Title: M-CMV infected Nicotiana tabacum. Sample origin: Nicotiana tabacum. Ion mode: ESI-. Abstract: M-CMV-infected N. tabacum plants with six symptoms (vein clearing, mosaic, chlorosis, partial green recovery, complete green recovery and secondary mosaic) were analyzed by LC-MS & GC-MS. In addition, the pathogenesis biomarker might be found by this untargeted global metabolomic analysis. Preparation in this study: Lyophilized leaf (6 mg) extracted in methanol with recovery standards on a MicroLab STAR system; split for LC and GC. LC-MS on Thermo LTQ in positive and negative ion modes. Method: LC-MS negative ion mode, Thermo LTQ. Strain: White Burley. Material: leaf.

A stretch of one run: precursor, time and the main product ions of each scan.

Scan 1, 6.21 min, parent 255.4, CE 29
| peak_mz | Rel. Int. (%) |
| :--- | :--- |
| 255.2 | 100 |
| 237.2 | 15 |
| 238.2 | 3 |
| 234.5 | 1 |
| 210.2 | 1 |
| 210.9 | 1 |

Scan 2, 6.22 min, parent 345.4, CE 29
| peak_mz | Rel. Int. (%) |
| :--- | :--- |
| 313.4 | 100 |
| 331.4 | 33 |
| 314.3 | 21 |
| 332.3 | 7 |

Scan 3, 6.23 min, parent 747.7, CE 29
| peak_mz | Rel. Int. (%) |
| :--- | :--- |
| 509.3 | 100 |
| 281.2 | 96 |
| 255.2 | 95 |
| 417.2 | 51 |
| 510.3 | 51 |
| 491.3 | 25 |
| 282.2 | 18 |
| 256.3 | 12 |
| 511.3 | 9 |
| 418.2 | 9 |

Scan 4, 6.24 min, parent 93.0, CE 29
| peak_mz | Rel. Int. (%) |
| :--- | :--- |
| 92.7 | 100 |
| 73.9 | 1 |
| 71.9 | 1 |
| 70.9 | 1 |

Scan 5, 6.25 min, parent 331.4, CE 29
| peak_mz | Rel. Int. (%) |
| :--- | :--- |
| 313.2 | 100 |
| 331.3 | 30 |
| 314.2 | 23 |

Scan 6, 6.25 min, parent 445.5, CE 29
| peak_mz | Rel. Int. (%) |
| :--- | :--- |
| 313.2 | 100 |
| 415.4 | 38 |
| 331.2 | 20 |
| 314.3 | 20 |
| 427.5 | 13 |
| 191.1 | 12 |
| 416.4 | 12 |
| 295.3 | 5 |
| 428.4 | 5 |
| 332.3 | 4 |

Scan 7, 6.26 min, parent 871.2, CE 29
| peak_mz | Rel. Int. (%) |
| :--- | :--- |
| 519.4 | 100 |
| 504.3 | 34 |
| 724.7 | 34 |
| 520.4 | 33 |
| 518.6 | 21 |
| 505.3 | 11 |
| 573.2 | 7 |
| 515.3 | 6 |
| 521.4 | 5 |
| 750.7 | 5 |

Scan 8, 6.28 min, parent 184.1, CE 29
| peak_mz | Rel. Int. (%) |
| :--- | :--- |
| 166.0 | 100 |
| 164.9 | 55 |
| 88.9 | 46 |
| 145.9 | 31 |
| 146.9 | 24 |
| 120.8 | 23 |
| 138.8 | 20 |
| 141.0 | 19 |
| 123.9 | 17 |
| 90.8 | 17 |

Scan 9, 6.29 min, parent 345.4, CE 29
| peak_mz | Rel. Int. (%) |
| :--- | :--- |
| 313.3 | 100 |
| 331.3 | 31 |
| 314.3 | 22 |
| 332.3 | 9 |

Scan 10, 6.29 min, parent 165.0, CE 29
| peak_mz | Rel. Int. (%) |
| :--- | :--- |
| 120.9 | 100 |
| 136.8 | 65 |
| 149.0 | 42 |
| 147.0 | 31 |
| 133.0 | 30 |
| 135.8 | 19 |
| 165.0 | 18 |
| 100.9 | 18 |
| 92.9 | 16 |
| 101.9 | 16 |

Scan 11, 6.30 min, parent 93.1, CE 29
| peak_mz | Rel. Int. (%) |
| :--- | :--- |
| 92.8 | 100 |
| 72.9 | 1 |
| 73.9 | 1 |
| 70.9 | 1 |

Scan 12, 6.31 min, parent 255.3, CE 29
| peak_mz | Rel. Int. (%) |
| :--- | :--- |
| 255.3 | 100 |
| 237.1 | 27 |
| 211.1 | 13 |
| 238.2 | 10 |
| 236.1 | 5 |
| 219.1 | 4 |
| 225.2 | 4 |
| 139.8 | 3 |
| 212.0 | 3 |
| 159.0 | 2 |

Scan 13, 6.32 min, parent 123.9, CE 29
| peak_mz | Rel. Int. (%) |
| :--- | :--- |
| 123.8 | 100 |
| 61.7 | 55 |
| 79.8 | 50 |
| 104.8 | 45 |
| 90.7 | 26 |
| 103.8 | 19 |
| 59.7 | 14 |
| 91.8 | 13 |
| 105.9 | 8 |
| 92.8 | 5 |

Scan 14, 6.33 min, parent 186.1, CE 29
| peak_mz | Rel. Int. (%) |
| :--- | :--- |
| 167.0 | 100 |
| 168.0 | 57 |
| 148.0 | 39 |
| 125.0 | 36 |
| 165.9 | 35 |
| 146.9 | 31 |
| 123.9 | 29 |
| 91.9 | 24 |
| 123.1 | 18 |
| 115.7 | 17 |

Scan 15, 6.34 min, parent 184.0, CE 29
| peak_mz | Rel. Int. (%) |
| :--- | :--- |
| 166.0 | 100 |
| 165.0 | 90 |
| 88.8 | 85 |
| 140.8 | 45 |
| 138.8 | 38 |
| 146.0 | 31 |
| 120.6 | 24 |
| 139.9 | 23 |
| 147.0 | 22 |
| 148.0 | 18 |

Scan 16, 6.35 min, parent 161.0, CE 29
| peak_mz | Rel. Int. (%) |
| :--- | :--- |
| 116.7 | 100 |
| 130.8 | 68 |
| 132.9 | 48 |
| 72.8 | 32 |
| 100.8 | 30 |
| 88.9 | 27 |
| 160.9 | 24 |
| 112.9 | 23 |
| 142.9 | 19 |
| 114.9 | 16 |

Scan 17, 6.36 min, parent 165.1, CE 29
| peak_mz | Rel. Int. (%) |
| :--- | :--- |
| 136.9 | 100 |
| 120.8 | 47 |
| 132.9 | 43 |
| 135.9 | 42 |
| 148.9 | 39 |
| 101.8 | 33 |
| 147.0 | 31 |
| 101.0 | 28 |
| 73.8 | 28 |
| 92.8 | 27 |

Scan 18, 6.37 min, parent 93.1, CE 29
| peak_mz | Rel. Int. (%) |
| :--- | :--- |
| 73.0 | 100 |
| 90.0 | 6 |

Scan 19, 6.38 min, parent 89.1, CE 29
| peak_mz | Rel. Int. (%) |
| :--- | :--- |
| 88.7 | 100 |
| 70.8 | 1 |

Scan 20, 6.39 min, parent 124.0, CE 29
| peak_mz | Rel. Int. (%) |
| :--- | :--- |
| 123.8 | 100 |
| 61.8 | 94 |
| 79.6 | 81 |
| 104.8 | 67 |
| 103.7 | 29 |
| 91.8 | 23 |
| 92.8 | 17 |
| 59.7 | 7 |
| 105.7 | 7 |
| 90.9 | 6 |

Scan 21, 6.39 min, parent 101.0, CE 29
| peak_mz | Rel. Int. (%) |
| :--- | :--- |
| 100.7 | 100 |
| 81.8 | 1 |
| 72.8 | 1 |

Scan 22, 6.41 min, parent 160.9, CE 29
| peak_mz | Rel. Int. (%) |
| :--- | :--- |
| 132.8 | 100 |
| 130.8 | 87 |
| 116.8 | 84 |
| 100.9 | 59 |
| 72.9 | 30 |
| 96.8 | 28 |
| 88.9 | 22 |
| 161.0 | 20 |
| 58.7 | 19 |
| 114.8 | 18 |

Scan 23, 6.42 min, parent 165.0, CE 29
| peak_mz | Rel. Int. (%) |
| :--- | :--- |
| 137.0 | 100 |
| 101.8 | 67 |
| 120.8 | 58 |
| 148.9 | 44 |
| 146.8 | 39 |
| 132.9 | 38 |
| 136.2 | 27 |
| 74.7 | 27 |
| 73.8 | 25 |
| 100.9 | 23 |

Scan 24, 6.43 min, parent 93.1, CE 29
| peak_mz | Rel. Int. (%) |
| :--- | :--- |
| 92.7 | 100 |
| 72.9 | 1 |
| 73.9 | 1 |

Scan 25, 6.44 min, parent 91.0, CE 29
| peak_mz | Rel. Int. (%) |
| :--- | :--- |
| 90.8 | 100 |
| 88.8 | 1 |
| 72.0 | 1 |

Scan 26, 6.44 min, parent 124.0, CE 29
| peak_mz | Rel. Int. (%) |
| :--- | :--- |
| 61.7 | 100 |
| 79.6 | 98 |
| 123.9 | 91 |
| 104.9 | 85 |
| 103.8 | 28 |
| 91.9 | 19 |
| 92.9 | 16 |
| 105.8 | 13 |
| 90.8 | 7 |
| 59.7 | 6 |

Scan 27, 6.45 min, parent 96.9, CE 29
| peak_mz | Rel. Int. (%) |
| :--- | :--- |
| 96.7 | 100 |
| 52.7 | 3 |

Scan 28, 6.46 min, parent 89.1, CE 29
| peak_mz | Rel. Int. (%) |
| :--- | :--- |
| 88.8 | 100 |
| 87.9 | 11 |

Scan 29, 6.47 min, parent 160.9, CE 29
| peak_mz | Rel. Int. (%) |
| :--- | :--- |
| 130.9 | 100 |
| 133.0 | 91 |
| 116.9 | 90 |
| 100.8 | 71 |
| 160.9 | 43 |
| 72.8 | 41 |
| 96.8 | 40 |
| 88.9 | 27 |
| 114.9 | 23 |
| 112.8 | 20 |

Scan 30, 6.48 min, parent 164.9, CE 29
| peak_mz | Rel. Int. (%) |
| :--- | :--- |
| 136.9 | 100 |
| 101.8 | 72 |
| 149.0 | 44 |
| 120.4 | 34 |
| 147.0 | 32 |
| 132.9 | 29 |
| 73.9 | 28 |
| 136.0 | 25 |
| 121.1 | 24 |
| 165.0 | 23 |

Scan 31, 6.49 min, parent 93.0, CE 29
| peak_mz | Rel. Int. (%) |
| :--- | :--- |
| 92.7 | 100 |
| 72.9 | 1 |

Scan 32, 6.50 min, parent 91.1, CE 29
| peak_mz | Rel. Int. (%) |
| :--- | :--- |
| 90.8 | 100 |
| 72.9 | 1 |
| 76.9 | 1 |

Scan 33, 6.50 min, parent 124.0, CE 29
| peak_mz | Rel. Int. (%) |
| :--- | :--- |
| 61.8 | 100 |
| 123.8 | 94 |
| 79.8 | 80 |
| 104.8 | 57 |
| 103.8 | 26 |
| 91.6 | 21 |
| 79.1 | 16 |
| 61.0 | 16 |
| 105.8 | 13 |
| 92.9 | 13 |

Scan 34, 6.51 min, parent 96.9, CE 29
| peak_mz | Rel. Int. (%) |
| :--- | :--- |
| 96.7 | 100 |
| 52.7 | 3 |

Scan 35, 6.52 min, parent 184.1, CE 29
| peak_mz | Rel. Int. (%) |
| :--- | :--- |
| 165.9 | 100 |
| 164.9 | 83 |
| 88.8 | 72 |
| 138.8 | 60 |
| 141.0 | 48 |
| 123.8 | 25 |
| 155.0 | 23 |
| 140.1 | 19 |
| 68.7 | 19 |
| 123.0 | 16 |

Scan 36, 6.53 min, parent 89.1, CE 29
| peak_mz | Rel. Int. (%) |
| :--- | :--- |
| 88.8 | 100 |
| 58.9 | 1 |
| 76.1 | 1 |
| 73.9 | 1 |

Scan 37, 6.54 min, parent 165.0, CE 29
| peak_mz | Rel. Int. (%) |
| :--- | :--- |
| 136.8 | 100 |
| 102.0 | 72 |
| 148.9 | 53 |
| 120.9 | 42 |
| 136.1 | 36 |
| 132.8 | 26 |
| 164.9 | 24 |
| 147.0 | 23 |
| 74.8 | 23 |
| 101.0 | 20 |

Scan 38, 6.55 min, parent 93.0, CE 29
| peak_mz | Rel. Int. (%) |
| :--- | :--- |
| 92.7 | 100 |
| 61.9 | 1 |
| 64.0 | 1 |

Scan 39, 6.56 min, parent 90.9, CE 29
| peak_mz | Rel. Int. (%) |
| :--- | :--- |
| 90.8 | 100 |
| 71.1 | 1 |

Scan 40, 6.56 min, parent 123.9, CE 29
| peak_mz | Rel. Int. (%) |
| :--- | :--- |
| 61.8 | 100 |
| 79.6 | 87 |
| 123.7 | 74 |
| 104.8 | 39 |
| 103.9 | 22 |
| 91.5 | 20 |
| 92.8 | 15 |
| 60.8 | 8 |
| 105.8 | 7 |
| 59.8 | 5 |

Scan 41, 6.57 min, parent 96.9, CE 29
| peak_mz | Rel. Int. (%) |
| :--- | :--- |
| 96.8 | 100 |
| 52.7 | 4 |

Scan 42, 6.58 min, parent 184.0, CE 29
| peak_mz | Rel. Int. (%) |
| :--- | :--- |
| 88.9 | 100 |
| 165.9 | 82 |
| 138.9 | 73 |
| 164.9 | 71 |
| 140.9 | 42 |
| 155.2 | 35 |
| 121.0 | 33 |
| 146.0 | 30 |
| 139.8 | 18 |
| 131.9 | 16 |

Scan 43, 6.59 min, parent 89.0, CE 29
| peak_mz | Rel. Int. (%) |
| :--- | :--- |
| 88.9 | 100 |
| 87.8 | 10 |

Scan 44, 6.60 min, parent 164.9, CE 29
| peak_mz | Rel. Int. (%) |
| :--- | :--- |
| 136.9 | 100 |
| 148.9 | 67 |
| 101.7 | 62 |
| 120.9 | 37 |
| 164.9 | 29 |
| 101.1 | 23 |
| 135.8 | 22 |
| 73.8 | 21 |
| 132.8 | 19 |
| 102.9 | 18 |

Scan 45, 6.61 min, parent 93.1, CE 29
| peak_mz | Rel. Int. (%) |
| :--- | :--- |
| 92.7 | 100 |
| 72.9 | 1 |
| 63.0 | 1 |

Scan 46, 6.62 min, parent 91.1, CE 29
| peak_mz | Rel. Int. (%) |
| :--- | :--- |
| 90.7 | 100 |
| 70.9 | 1 |
| 60.0 | 1 |

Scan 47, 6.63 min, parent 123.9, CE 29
| peak_mz | Rel. Int. (%) |
| :--- | :--- |
| 61.8 | 100 |
| 79.8 | 87 |
| 123.9 | 79 |
| 104.8 | 43 |
| 78.8 | 23 |
| 103.9 | 14 |
| 91.7 | 8 |
| 106.0 | 8 |
| 92.8 | 7 |

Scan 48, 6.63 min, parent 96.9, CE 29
| peak_mz | Rel. Int. (%) |
| :--- | :--- |
| 96.8 | 100 |
| 52.7 | 3 |

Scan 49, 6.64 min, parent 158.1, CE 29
| peak_mz | Rel. Int. (%) |
| :--- | :--- |
| 158.1 | 100 |
| 111.9 | 6 |
| 112.8 | 3 |
| 138.9 | 2 |
| 128.9 | 1 |
| 111.0 | 1 |
| 96.9 | 1 |
| 139.8 | 1 |

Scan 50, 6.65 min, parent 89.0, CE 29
| peak_mz | Rel. Int. (%) |
| :--- | :--- |
| 88.8 | 100 |
| 70.8 | 1 |

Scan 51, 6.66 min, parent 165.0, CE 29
| peak_mz | Rel. Int. (%) |
| :--- | :--- |
| 101.9 | 100 |
| 136.9 | 99 |
| 121.0 | 58 |
| 148.9 | 51 |
| 132.9 | 39 |
| 164.9 | 32 |
| 135.9 | 28 |
| 147.0 | 26 |
| 73.9 | 26 |
| 74.8 | 21 |

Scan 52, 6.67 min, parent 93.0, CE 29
| peak_mz | Rel. Int. (%) |
| :--- | :--- |
| 92.8 | 100 |
| 59.9 | 1 |

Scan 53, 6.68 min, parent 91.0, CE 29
| peak_mz | Rel. Int. (%) |
| :--- | :--- |
| 90.8 | 100 |
| 70.9 | 1 |
| 58.9 | 1 |

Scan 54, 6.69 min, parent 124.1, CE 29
| peak_mz | Rel. Int. (%) |
| :--- | :--- |
| 61.7 | 100 |
| 79.5 | 76 |
| 123.9 | 72 |
| 104.9 | 31 |
| 103.8 | 13 |
| 92.0 | 11 |
| 105.8 | 10 |
| 96.9 | 4 |

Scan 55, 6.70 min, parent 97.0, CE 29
| peak_mz | Rel. Int. (%) |
| :--- | :--- |
| 96.7 | 100 |
| 52.7 | 4 |

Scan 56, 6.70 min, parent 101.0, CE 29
| peak_mz | Rel. Int. (%) |
| :--- | :--- |
| 100.9 | 100 |
| 81.9 | 3 |
| 72.7 | 1 |
| 82.9 | 1 |

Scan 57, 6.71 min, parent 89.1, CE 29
| peak_mz | Rel. Int. (%) |
| :--- | :--- |
| 88.8 | 100 |
| 75.9 | 1 |

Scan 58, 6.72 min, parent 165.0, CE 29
| peak_mz | Rel. Int. (%) |
| :--- | :--- |
| 101.7 | 100 |
| 137.0 | 87 |
| 120.9 | 65 |
| 148.9 | 60 |
| 146.9 | 35 |
| 132.8 | 34 |
| 136.0 | 30 |
| 102.9 | 27 |
| 73.9 | 26 |
| 74.8 | 23 |

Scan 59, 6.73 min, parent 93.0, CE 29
| peak_mz | Rel. Int. (%) |
| :--- | :--- |
| 92.7 | 100 |
| 73.1 | 1 |
| 58.9 | 1 |

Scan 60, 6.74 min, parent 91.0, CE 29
| peak_mz | Rel. Int. (%) |
| :--- | :--- |
| 90.7 | 100 |
| 88.9 | 1 |
| 59.0 | 1 |
| 76.0 | 1 |

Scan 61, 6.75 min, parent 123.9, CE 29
| peak_mz | Rel. Int. (%) |
| :--- | :--- |
| 61.7 | 100 |
| 124.0 | 57 |
| 79.8 | 45 |
| 104.9 | 15 |
| 79.1 | 13 |
| 105.9 | 8 |
| 103.9 | 7 |
| 59.7 | 5 |
| 91.8 | 5 |

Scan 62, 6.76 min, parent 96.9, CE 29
| peak_mz | Rel. Int. (%) |
| :--- | :--- |
| 96.6 | 100 |
| 52.7 | 3 |

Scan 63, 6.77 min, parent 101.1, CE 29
| peak_mz | Rel. Int. (%) |
| :--- | :--- |
| 100.7 | 100 |
| 72.9 | 2 |
| 81.7 | 1 |

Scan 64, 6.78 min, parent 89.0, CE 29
| peak_mz | Rel. Int. (%) |
| :--- | :--- |
| 88.7 | 100 |
| 88.0 | 11 |

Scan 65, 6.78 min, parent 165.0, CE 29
| peak_mz | Rel. Int. (%) |
| :--- | :--- |
| 136.6 | 100 |
| 101.8 | 78 |
| 148.9 | 67 |
| 120.8 | 53 |
| 74.8 | 23 |
| 147.0 | 23 |
| 164.9 | 20 |
| 100.7 | 19 |
| 102.8 | 19 |
| 73.8 | 16 |

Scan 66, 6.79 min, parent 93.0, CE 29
| peak_mz | Rel. Int. (%) |
| :--- | :--- |
| 92.7 | 100 |
| 73.0 | 1 |
| 59.9 | 1 |

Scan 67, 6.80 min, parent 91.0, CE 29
| peak_mz | Rel. Int. (%) |
| :--- | :--- |
| 90.7 | 100 |
| 88.9 | 1 |
| 70.9 | 1 |
| 61.0 | 1 |

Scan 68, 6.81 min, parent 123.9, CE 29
| peak_mz | Rel. Int. (%) |
| :--- | :--- |
| 61.8 | 100 |
| 124.0 | 97 |
| 79.8 | 67 |
| 104.9 | 27 |
| 78.8 | 10 |
| 91.8 | 10 |
| 103.7 | 9 |
| 105.9 | 8 |
| 92.9 | 4 |

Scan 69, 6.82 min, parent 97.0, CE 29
| peak_mz | Rel. Int. (%) |
| :--- | :--- |
| 96.7 | 100 |
| 52.8 | 4 |

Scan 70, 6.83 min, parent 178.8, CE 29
| peak_mz | Rel. Int. (%) |
| :--- | :--- |
| 134.8 | 100 |
| 160.8 | 32 |
| 142.9 | 10 |
| 118.9 | 8 |
| 89.0 | 8 |

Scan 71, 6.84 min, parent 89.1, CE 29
| peak_mz | Rel. Int. (%) |
| :--- | :--- |
| 88.7 | 100 |
| 87.8 | 7 |

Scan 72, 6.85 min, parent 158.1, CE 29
| peak_mz | Rel. Int. (%) |
| :--- | :--- |
| 158.1 | 100 |
| 111.8 | 5 |
| 112.7 | 2 |
| 138.9 | 2 |
| 130.0 | 1 |
| 129.0 | 1 |

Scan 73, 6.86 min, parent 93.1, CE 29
| peak_mz | Rel. Int. (%) |
| :--- | :--- |
| 73.0 | 100 |

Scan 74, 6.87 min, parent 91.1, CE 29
| peak_mz | Rel. Int. (%) |
| :--- | :--- |
| 90.9 | 100 |
| 89.9 | 8 |

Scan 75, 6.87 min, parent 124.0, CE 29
| peak_mz | Rel. Int. (%) |
| :--- | :--- |
| 61.7 | 100 |
| 79.6 | 78 |
| 123.8 | 63 |
| 104.8 | 28 |
| 92.8 | 8 |
| 60.4 | 6 |
| 96.9 | 4 |

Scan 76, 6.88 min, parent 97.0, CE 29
| peak_mz | Rel. Int. (%) |
| :--- | :--- |
| 96.8 | 100 |
| 52.7 | 4 |

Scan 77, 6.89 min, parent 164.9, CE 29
| peak_mz | Rel. Int. (%) |
| :--- | :--- |
| 101.6 | 100 |
| 136.9 | 90 |
| 148.8 | 71 |
| 120.9 | 57 |
| 164.9 | 42 |
| 146.9 | 35 |
| 135.8 | 32 |
| 73.8 | 31 |
| 102.8 | 30 |
| 92.9 | 22 |

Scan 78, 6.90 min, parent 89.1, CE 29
| peak_mz | Rel. Int. (%) |
| :--- | :--- |
| 75.0 | 100 |

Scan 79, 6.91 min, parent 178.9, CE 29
| peak_mz | Rel. Int. (%) |
| :--- | :--- |
| 134.7 | 100 |
| 160.8 | 22 |
| 142.9 | 9 |
| 118.8 | 5 |
| 88.9 | 4 |
| 148.8 | 4 |

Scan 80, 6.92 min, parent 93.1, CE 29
| peak_mz | Rel. Int. (%) |
| :--- | :--- |
| 92.8 | 100 |
| 58.9 | 1 |
| 72.9 | 1 |

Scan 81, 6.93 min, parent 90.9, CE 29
| peak_mz | Rel. Int. (%) |
| :--- | :--- |
| 90.7 | 100 |
| 73.0 | 1 |
| 70.9 | 1 |
| 59.9 | 1 |

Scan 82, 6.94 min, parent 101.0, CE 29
| peak_mz | Rel. Int. (%) |
| :--- | :--- |
| 100.8 | 100 |
| 81.8 | 2 |
| 72.8 | 1 |
| 82.8 | 1 |

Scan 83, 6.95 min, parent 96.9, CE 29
| peak_mz | Rel. Int. (%) |
| :--- | :--- |
| 96.8 | 100 |
| 52.7 | 4 |

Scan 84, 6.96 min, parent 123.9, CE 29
| peak_mz | Rel. Int. (%) |
| :--- | :--- |
| 61.7 | 100 |
| 79.6 | 74 |
| 123.7 | 62 |
| 104.9 | 25 |
| 103.9 | 13 |
| 91.7 | 7 |
| 96.8 | 5 |
| 80.7 | 4 |

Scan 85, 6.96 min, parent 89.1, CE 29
| peak_mz | Rel. Int. (%) |
| :--- | :--- |
| 88.8 | 100 |
| 75.0 | 1 |

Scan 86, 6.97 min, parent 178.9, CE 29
| peak_mz | Rel. Int. (%) |
| :--- | :--- |
| 134.8 | 100 |
| 160.9 | 15 |
| 142.8 | 8 |
| 88.9 | 4 |
| 118.8 | 4 |

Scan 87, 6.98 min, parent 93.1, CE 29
| peak_mz | Rel. Int. (%) |
| :--- | :--- |
| 92.7 | 100 |
| 91.9 | 3 |

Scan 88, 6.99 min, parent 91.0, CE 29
| peak_mz | Rel. Int. (%) |
| :--- | :--- |
| 90.8 | 100 |
| 60.0 | 1 |

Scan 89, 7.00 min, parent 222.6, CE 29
| peak_mz | Rel. Int. (%) |
| :--- | :--- |
| 178.7 | 100 |
| 222.7 | 23 |
| 209.1 | 15 |
| 199.9 | 11 |
| 177.8 | 7 |
| 205.0 | 4 |

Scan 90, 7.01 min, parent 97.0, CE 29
| peak_mz | Rel. Int. (%) |
| :--- | :--- |
| 96.7 | 100 |
| 52.7 | 4 |

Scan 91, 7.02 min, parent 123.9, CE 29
| peak_mz | Rel. Int. (%) |
| :--- | :--- |
| 61.8 | 100 |
| 123.9 | 58 |
| 79.9 | 40 |
| 79.2 | 19 |
| 105.9 | 12 |
| 104.9 | 10 |
| 59.7 | 9 |
| 103.9 | 6 |

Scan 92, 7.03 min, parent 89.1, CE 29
| peak_mz | Rel. Int. (%) |
| :--- | :--- |
| 74.9 | 100 |

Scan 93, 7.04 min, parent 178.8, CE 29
| peak_mz | Rel. Int. (%) |
| :--- | :--- |
| 134.8 | 100 |
| 160.9 | 17 |
| 142.9 | 5 |
| 118.8 | 5 |

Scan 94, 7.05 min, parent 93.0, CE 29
| peak_mz | Rel. Int. (%) |
| :--- | :--- |
| 92.8 | 100 |
| 60.9 | 1 |
| 74.0 | 1 |
| 72.9 | 1 |
| 90.0 | 1 |

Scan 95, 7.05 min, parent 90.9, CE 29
| peak_mz | Rel. Int. (%) |
| :--- | :--- |
| 90.8 | 100 |
| 88.9 | 1 |

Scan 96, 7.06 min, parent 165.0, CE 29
| peak_mz | Rel. Int. (%) |
| :--- | :--- |
| 101.9 | 100 |
| 136.9 | 68 |
| 149.0 | 65 |
| 120.8 | 41 |
| 135.9 | 39 |
| 133.0 | 33 |
| 147.0 | 30 |
| 103.0 | 27 |
| 165.0 | 20 |
| 101.0 | 18 |

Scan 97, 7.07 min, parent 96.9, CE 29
| peak_mz | Rel. Int. (%) |
| :--- | :--- |
| 96.7 | 100 |
| 52.8 | 3 |

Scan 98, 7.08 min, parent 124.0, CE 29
| peak_mz | Rel. Int. (%) |
| :--- | :--- |
| 61.7 | 100 |
| 79.6 | 72 |
| 123.8 | 56 |
| 104.9 | 20 |
| 91.8 | 7 |
| 105.7 | 5 |
| 96.9 | 5 |

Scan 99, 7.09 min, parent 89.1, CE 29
| peak_mz | Rel. Int. (%) |
| :--- | :--- |
| 88.7 | 100 |

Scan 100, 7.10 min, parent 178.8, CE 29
| peak_mz | Rel. Int. (%) |
| :--- | :--- |
| 134.7 | 100 |
| 160.9 | 14 |
| 118.8 | 6 |
| 88.8 | 5 |

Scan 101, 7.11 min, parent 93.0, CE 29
| peak_mz | Rel. Int. (%) |
| :--- | :--- |
| 92.7 | 100 |
| 73.0 | 1 |

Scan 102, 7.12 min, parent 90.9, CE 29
| peak_mz | Rel. Int. (%) |
| :--- | :--- |
| 90.8 | 100 |
| 71.1 | 1 |
| 76.9 | 1 |

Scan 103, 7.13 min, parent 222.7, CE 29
| peak_mz | Rel. Int. (%) |
| :--- | :--- |
| 178.7 | 100 |
| 208.8 | 36 |
| 204.8 | 15 |
| 222.9 | 10 |
| 200.0 | 5 |
| 182.7 | 4 |

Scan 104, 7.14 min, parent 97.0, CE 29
| peak_mz | Rel. Int. (%) |
| :--- | :--- |
| 96.8 | 100 |
| 52.8 | 3 |

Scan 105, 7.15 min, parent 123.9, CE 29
| peak_mz | Rel. Int. (%) |
| :--- | :--- |
| 61.8 | 100 |
| 79.7 | 99 |
| 123.9 | 97 |
| 104.7 | 22 |
| 103.8 | 10 |
| 105.9 | 6 |
| 91.9 | 6 |
| 92.8 | 5 |
| 90.9 | 4 |

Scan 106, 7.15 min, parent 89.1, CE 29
| peak_mz | Rel. Int. (%) |
| :--- | :--- |
| 88.8 | 100 |
| 87.9 | 11 |

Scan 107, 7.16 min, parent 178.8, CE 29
| peak_mz | Rel. Int. (%) |
| :--- | :--- |
| 134.8 | 100 |
| 161.0 | 19 |
| 134.2 | 17 |
| 143.0 | 14 |
| 118.8 | 7 |

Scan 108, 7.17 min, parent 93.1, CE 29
| peak_mz | Rel. Int. (%) |
| :--- | :--- |
| 92.8 | 100 |
| 91.9 | 4 |

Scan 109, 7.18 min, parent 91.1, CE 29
| peak_mz | Rel. Int. (%) |
| :--- | :--- |
| 90.7 | 100 |
| 70.9 | 1 |
| 72.9 | 1 |

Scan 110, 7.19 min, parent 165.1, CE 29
| peak_mz | Rel. Int. (%) |
| :--- | :--- |
| 101.8 | 100 |
| 136.9 | 98 |
| 149.0 | 68 |
| 120.8 | 55 |
| 146.9 | 43 |
| 136.0 | 42 |
| 73.8 | 38 |
| 165.0 | 32 |
| 74.9 | 27 |
| 132.9 | 22 |

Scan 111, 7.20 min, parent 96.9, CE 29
| peak_mz | Rel. Int. (%) |
| :--- | :--- |
| 96.7 | 100 |
| 52.7 | 4 |

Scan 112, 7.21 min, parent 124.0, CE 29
| peak_mz | Rel. Int. (%) |
| :--- | :--- |
| 61.8 | 100 |
| 123.9 | 71 |
| 79.8 | 51 |
| 104.9 | 9 |
| 103.9 | 9 |
| 79.0 | 8 |
| 105.8 | 5 |
| 91.8 | 4 |

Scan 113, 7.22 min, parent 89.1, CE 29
| peak_mz | Rel. Int. (%) |
| :--- | :--- |
| 88.8 | 100 |
| 75.0 | 1 |

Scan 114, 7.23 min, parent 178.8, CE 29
| peak_mz | Rel. Int. (%) |
| :--- | :--- |
| 134.8 | 100 |
| 160.9 | 14 |
| 142.9 | 7 |
| 118.9 | 5 |

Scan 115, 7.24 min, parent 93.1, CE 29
| peak_mz | Rel. Int. (%) |
| :--- | :--- |
| 92.8 | 100 |
| 71.9 | 1 |

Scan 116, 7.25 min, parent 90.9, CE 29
| peak_mz | Rel. Int. (%) |
| :--- | :--- |
| 90.7 | 100 |
| 89.9 | 7 |

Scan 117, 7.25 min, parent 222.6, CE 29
| peak_mz | Rel. Int. (%) |
| :--- | :--- |
| 178.8 | 100 |
| 222.9 | 48 |
| 178.2 | 26 |
| 208.5 | 20 |
| 204.9 | 17 |
| 177.0 | 9 |
| 156.7 | 8 |
| 102.8 | 7 |
| 200.0 | 6 |
| 207.1 | 5 |

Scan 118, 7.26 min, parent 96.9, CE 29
| peak_mz | Rel. Int. (%) |
| :--- | :--- |
| 96.7 | 100 |
| 52.7 | 3 |
